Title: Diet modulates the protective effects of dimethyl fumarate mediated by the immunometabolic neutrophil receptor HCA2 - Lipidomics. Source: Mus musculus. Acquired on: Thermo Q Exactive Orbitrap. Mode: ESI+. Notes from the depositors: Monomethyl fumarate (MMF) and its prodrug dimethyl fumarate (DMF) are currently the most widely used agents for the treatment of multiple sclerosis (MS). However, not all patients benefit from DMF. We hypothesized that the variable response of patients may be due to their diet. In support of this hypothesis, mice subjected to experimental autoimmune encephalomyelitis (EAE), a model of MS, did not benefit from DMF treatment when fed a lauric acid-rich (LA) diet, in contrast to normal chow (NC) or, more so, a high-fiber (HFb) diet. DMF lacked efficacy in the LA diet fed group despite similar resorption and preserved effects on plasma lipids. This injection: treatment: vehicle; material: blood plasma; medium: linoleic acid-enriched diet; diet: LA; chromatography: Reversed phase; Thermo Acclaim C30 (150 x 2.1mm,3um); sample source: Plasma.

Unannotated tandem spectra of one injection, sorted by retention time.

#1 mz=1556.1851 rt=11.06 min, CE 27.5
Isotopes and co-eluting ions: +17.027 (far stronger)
184.0739 100
310.5283 4
274.1935 4
198.0890 4
306.1681 4
146.9528 3

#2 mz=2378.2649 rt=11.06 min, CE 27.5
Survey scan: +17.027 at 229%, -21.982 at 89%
184.0740 100
502.3307 28
808.5812 21
198.0894 17
506.3635 15
1198.8796 12
625.5239 9
806.0792 8
603.5428 7
774.7095 7
712.6906 6
630.8392 6
293.2662 5
217.9107 5

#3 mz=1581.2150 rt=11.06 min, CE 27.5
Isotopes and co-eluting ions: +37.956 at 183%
184.0739 100
409.8291 5
732.6506 5
258.7875 4
139.5212 3
170.0319 3

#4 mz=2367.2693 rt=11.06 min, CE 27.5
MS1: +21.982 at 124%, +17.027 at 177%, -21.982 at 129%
184.0740 100
786.6021 12
625.5189 4
808.5917 4
1600.8232 3
787.6054 3

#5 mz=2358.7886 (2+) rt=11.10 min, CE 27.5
786.6030 100
1572.2010 28
787.6059 22
1573.2018 12
800.6166 6

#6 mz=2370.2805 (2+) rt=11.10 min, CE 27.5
808.5848 100
749.5115 44
786.6024 44
625.5177 40
809.5886 35
787.6055 15
750.5123 15
626.5245 13
1595.1714 11
1594.1786 11
1572.2015 11
603.5373 9
810.5934 7
1573.2222 6

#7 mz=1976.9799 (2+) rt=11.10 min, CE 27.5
808.5847 100
625.5183 63
749.5112 62
786.6031 47
809.5878 36
750.5150 18
787.6061 16
626.5218 16
603.5356 12
1594.1770 9
1572.2094 7
1595.1675 7
810.5989 7
1573.2076 6

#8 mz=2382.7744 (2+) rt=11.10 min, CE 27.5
808.5850 100
809.5890 70
625.5190 57
749.5120 51
750.5145 34
626.5203 34
810.5931 31
786.6005 20
603.5359 11
1595.1943 11
751.5204 10
627.5261 10
1596.1925 9
604.5361 8

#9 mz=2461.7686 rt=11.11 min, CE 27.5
184.0738 100
786.5995 9

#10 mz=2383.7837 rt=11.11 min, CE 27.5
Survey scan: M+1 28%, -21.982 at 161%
184.0738 100
625.5181 21
626.5222 17
808.5846 14
749.5099 13
809.5905 12
750.5149 11
810.5816 7
198.0899 6
627.5280 6
603.5366 5
185.0777 5
751.5231 4
786.6050 4

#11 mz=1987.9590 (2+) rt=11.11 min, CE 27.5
808.5852 100
625.5184 75
749.5133 58
809.5880 29
626.5259 18
750.5106 14
603.5361 13
1594.1752 9
1595.1882 6
786.5987 5
2810.9041 4
800.6167 4
749.3818 4
810.5997 4

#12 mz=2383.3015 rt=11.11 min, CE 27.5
184.0738 100
625.5176 36
808.5828 24
626.5217 23
809.5895 20
749.5113 20
750.5137 17
198.0897 10
810.5928 7
603.5365 7
786.5989 6
627.5279 6
185.0774 6
604.5408 5

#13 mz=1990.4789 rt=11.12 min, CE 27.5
184.0739 100
625.5190 23
146.9823 16
626.5248 14
808.5850 13
749.5099 12
809.5858 11
750.5132 8
185.0768 6
198.0894 5
603.5384 4
787.6019 4
604.5422 4
786.6110 4

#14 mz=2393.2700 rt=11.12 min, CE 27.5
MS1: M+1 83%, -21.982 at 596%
184.0734 100
625.5204 80
808.5886 52
749.5161 31
809.5859 21
1766.3378 19
198.0895 19
674.1724 15
679.7184 14
604.2488 13
504.2440 13
377.3640 13
388.5538 12
288.5082 12

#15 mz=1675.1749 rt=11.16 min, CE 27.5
184.0739 100
185.0773 5
125.0001 3

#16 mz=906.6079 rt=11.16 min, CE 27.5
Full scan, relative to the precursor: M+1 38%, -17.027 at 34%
91.9510 100
256.7752 14
340.2482 14
371.9862 13
540.1452 13
103.1203 11

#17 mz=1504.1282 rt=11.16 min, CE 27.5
184.0739 100
125.0003 4
786.6034 3

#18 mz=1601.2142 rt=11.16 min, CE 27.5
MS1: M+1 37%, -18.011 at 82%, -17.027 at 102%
184.0739 100
185.0775 15
186.0784 5
124.9995 4
198.0893 3

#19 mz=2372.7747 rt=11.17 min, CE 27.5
184.0739 100
185.0774 7
625.5199 7
786.6030 6
808.5857 6
809.5873 6
198.0893 4
626.5233 4
749.5110 4
750.5182 4
787.6036 4

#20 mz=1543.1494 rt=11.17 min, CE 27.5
184.0744 100
779.4366 50
1302.0574 46
781.4442 44
202.0796 42
170.9961 41
967.2984 41
362.3121 40
351.9982 40
742.7795 36
211.4226 33
176.6856 30

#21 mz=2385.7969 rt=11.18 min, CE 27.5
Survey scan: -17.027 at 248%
184.0739 100
185.0767 8
626.5234 5
750.5042 4
198.0898 4
786.6002 4
773.5212 4
741.6649 3
777.9305 3
603.5416 3

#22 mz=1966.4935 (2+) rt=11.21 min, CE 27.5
786.6028 100
787.6060 48
1573.2002 19
1572.2002 17
788.6083 8
1574.2031 7
800.6177 5

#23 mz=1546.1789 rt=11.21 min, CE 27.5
184.0739 100

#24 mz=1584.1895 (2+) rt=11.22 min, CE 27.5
808.5839 100
625.5179 88
749.5117 63
786.6036 48
809.5875 46
626.5216 33
750.5151 32
603.5368 20
787.6044 19
502.3314 16
604.5432 10
798.6102 7
1595.1760 7
506.3649 6

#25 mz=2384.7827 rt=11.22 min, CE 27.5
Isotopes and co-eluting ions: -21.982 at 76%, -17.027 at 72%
184.0738 100
626.5231 25
625.5200 21
809.5906 18
808.5816 16
750.5199 13
627.5214 12
810.5939 11
749.5172 11
198.0894 10
786.6073 9
811.5966 6
751.5195 6
604.5453 6

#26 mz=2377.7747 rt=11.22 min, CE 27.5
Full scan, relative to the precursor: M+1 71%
184.0736 100
502.3301 33
1198.3856 27
506.3622 25
198.0895 19
1198.8761 18
603.5365 17
625.5211 17
805.5774 16
824.5576 15
749.5191 13
663.4420 11
808.5957 11
786.6084 11

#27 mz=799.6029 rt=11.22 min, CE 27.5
184.0739 100
185.0776 12
86.0966 4

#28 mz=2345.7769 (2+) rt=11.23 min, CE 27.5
786.6002 100
1799.0316 30
4196.4717 29
787.6054 29
1572.1676 28
1284.1379 25
760.5862 25
389.6610 19

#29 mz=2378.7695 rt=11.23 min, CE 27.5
184.0738 100
502.3300 39
198.0896 27
506.3584 24
625.5186 24
808.5865 20
1198.8699 20
749.5110 19
806.0804 17
603.5373 13
805.5830 11
1199.3688 10
786.6013 9
503.3334 8

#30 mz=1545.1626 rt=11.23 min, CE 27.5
184.0737 100
331.5764 5
301.6311 4
178.6700 4
185.0778 4
250.2764 4
370.5662 4
323.6899 4
249.2766 4
124.9989 4
148.5837 3

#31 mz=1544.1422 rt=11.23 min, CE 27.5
184.0739 100
831.3956 8
768.2077 6
305.6143 5
452.3006 5
220.8886 4
232.0937 4
147.6223 4
171.6329 4
137.8771 3
177.4277 3
119.8622 3

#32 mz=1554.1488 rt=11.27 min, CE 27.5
184.0740 100
185.0774 6
125.0003 3

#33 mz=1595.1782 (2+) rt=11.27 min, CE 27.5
808.5850 100
625.5182 98
749.5115 73
809.5883 72
626.5218 50
750.5148 46
603.5363 21
604.5390 13
1595.1836 4
810.5913 3
465.2369 3

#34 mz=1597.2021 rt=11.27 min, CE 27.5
184.0740 100
185.0775 6
125.0002 4

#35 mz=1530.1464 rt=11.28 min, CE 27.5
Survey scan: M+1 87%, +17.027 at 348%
184.0739 100
125.0002 3

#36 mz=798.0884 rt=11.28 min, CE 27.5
184.0739 100
91.9534 4
86.0967 3

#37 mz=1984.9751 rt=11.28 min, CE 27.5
184.0741 100
502.3306 44
506.3597 42
198.0894 34
824.5516 28
1198.8773 26
805.5787 24
603.5389 21
1199.3981 19
503.3342 13
1198.3878 13
185.0775 12
146.9814 12
820.5232 12

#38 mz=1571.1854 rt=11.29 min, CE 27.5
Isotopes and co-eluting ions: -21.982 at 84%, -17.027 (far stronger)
184.0739 100
786.6055 4

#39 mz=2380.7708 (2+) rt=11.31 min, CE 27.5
808.5850 100
625.5186 57
749.5114 54
809.5889 28
750.5154 15
626.5212 14
1594.1829 11
603.5375 11
1595.1888 6
800.6210 4
604.5397 3
810.5926 3

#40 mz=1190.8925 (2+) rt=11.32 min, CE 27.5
184.0739 100
625.5208 26
808.5846 20
749.5116 15
786.6057 12
626.5248 11
809.5828 7
603.5396 6
1211.2196 5
1081.8232 5
1483.7264 5
872.2196 5
506.3613 4
445.9019 4

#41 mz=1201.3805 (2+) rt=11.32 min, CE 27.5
625.5184 100
808.5844 73
749.5114 68
626.5216 31
809.5896 28
603.5353 24
750.5137 21
604.5364 5
465.2420 4
198.0898 3

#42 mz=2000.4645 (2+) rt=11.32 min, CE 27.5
808.5847 100
625.5174 84
749.5112 61
809.5908 42
626.5189 27
750.5178 24
649.5243 19
832.5878 19
603.5383 17
834.6016 12
773.5176 11
833.5935 10
604.5425 9
751.5164 6

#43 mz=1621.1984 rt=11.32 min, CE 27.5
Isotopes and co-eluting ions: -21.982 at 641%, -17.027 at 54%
184.0738 100
146.9824 22
625.5220 17
652.5424 15
626.5267 13
749.5154 11
1373.6917 9
651.5366 9
791.9631 8
540.0376 8
808.5889 8
627.4367 8
627.5389 7
185.0762 6

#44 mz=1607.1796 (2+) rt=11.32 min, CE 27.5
808.5850 100
625.5184 92
749.5126 90
809.5941 50
626.5267 40
649.5209 38
832.5890 29
750.5138 27
603.5396 26
773.5173 21
650.5254 18
604.5428 17
637.5107 16
774.5192 13

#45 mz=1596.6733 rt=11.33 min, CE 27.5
184.0740 100
146.9823 20
626.5219 17
625.5190 15
750.5146 9
809.5871 9
627.5254 8
749.5114 7
810.5936 7
808.5856 6
604.5383 6
603.5354 5
751.5181 4
198.0895 4

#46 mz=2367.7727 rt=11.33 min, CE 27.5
184.0738 100
625.5181 55
808.5865 52
749.5108 43
626.5225 22
603.5407 20
809.5906 18
750.5185 16
198.0901 12
2321.1487 10
819.4690 9
779.4327 9
1236.5217 8
620.6624 7

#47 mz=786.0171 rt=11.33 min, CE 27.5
184.0740 100
86.0966 4

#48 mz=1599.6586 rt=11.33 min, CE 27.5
184.0739 100
185.0774 7
125.0003 3

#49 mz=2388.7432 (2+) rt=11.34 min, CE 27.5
808.5847 100
625.5162 69
809.5884 61
749.5114 52
626.5248 36
810.5936 26
750.5092 26
786.6057 18
627.5272 16
1602.1732 15
2547.6409 14
828.8500 13
922.8074 12
604.5491 12

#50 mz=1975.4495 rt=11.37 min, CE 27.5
184.0739 100
625.5201 98
808.5840 70
146.9824 67
749.5067 51
626.5247 34
603.5396 30
750.5170 25
809.5942 23
786.6109 16
599.5067 16
198.0899 15
1211.3073 14
1313.7548 13

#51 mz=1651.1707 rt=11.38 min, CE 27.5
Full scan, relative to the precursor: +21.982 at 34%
184.0740 100
786.5993 4

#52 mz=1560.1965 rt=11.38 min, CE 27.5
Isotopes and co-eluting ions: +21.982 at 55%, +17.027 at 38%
184.0739 100
185.0777 5
507.1173 4
124.9999 3

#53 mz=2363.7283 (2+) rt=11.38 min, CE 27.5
808.5858 100
625.5171 65
809.5878 56
749.5093 55
626.5217 31
786.6081 26
750.5214 22
787.6086 11
1836.6091 10
3033.8511 9
1022.4421 9
1263.4846 9

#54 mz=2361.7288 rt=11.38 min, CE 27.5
184.0738 100
625.5157 32
749.5107 26
808.5890 19
809.5926 13
626.5193 13
750.5167 10
603.5414 10
507.2180 8
198.0885 7
185.0773 6
704.7203 5
640.0256 5
373.0893 5

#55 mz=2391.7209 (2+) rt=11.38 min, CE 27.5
808.5851 100
625.5194 54
749.5158 47
809.5857 41
787.6074 18
750.5102 17
2483.8967 16
1323.9474 16
810.5925 16
626.5205 15
1450.3054 13
1399.5042 12
605.0968 11
464.0425 10

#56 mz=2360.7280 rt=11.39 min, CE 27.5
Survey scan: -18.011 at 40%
184.0738 100
808.5807 33
625.5191 30
749.5070 15
750.5168 11
1332.7777 8
787.6044 8
617.0998 8
809.5945 8
626.5145 7
779.4783 7
967.0959 6
227.4037 5
185.0767 5

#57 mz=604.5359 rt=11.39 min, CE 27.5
81.0701 100
95.0861 81
91.9515 80
576.2205 65
555.1057 60
385.8015 57
263.8320 57
67.0545 50

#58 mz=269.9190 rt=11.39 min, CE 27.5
248.1785 100
91.9513 94
78.0842 79

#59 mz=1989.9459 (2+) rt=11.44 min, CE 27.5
808.5851 100
625.5188 74
749.5113 65
809.5870 38
626.5212 24
750.5150 24
603.5362 15
810.5939 8
812.5173 8
627.5248 7
1598.1302 6
507.2951 6
604.5422 6
1594.1927 5

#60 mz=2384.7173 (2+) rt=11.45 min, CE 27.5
808.5852 100
625.5189 75
749.5103 66
809.5898 51
750.5181 27
626.5194 26
810.6024 11
603.5419 11
604.5351 8
1600.1104 8
812.5300 7
786.6099 7
627.5297 5
337.2076 4
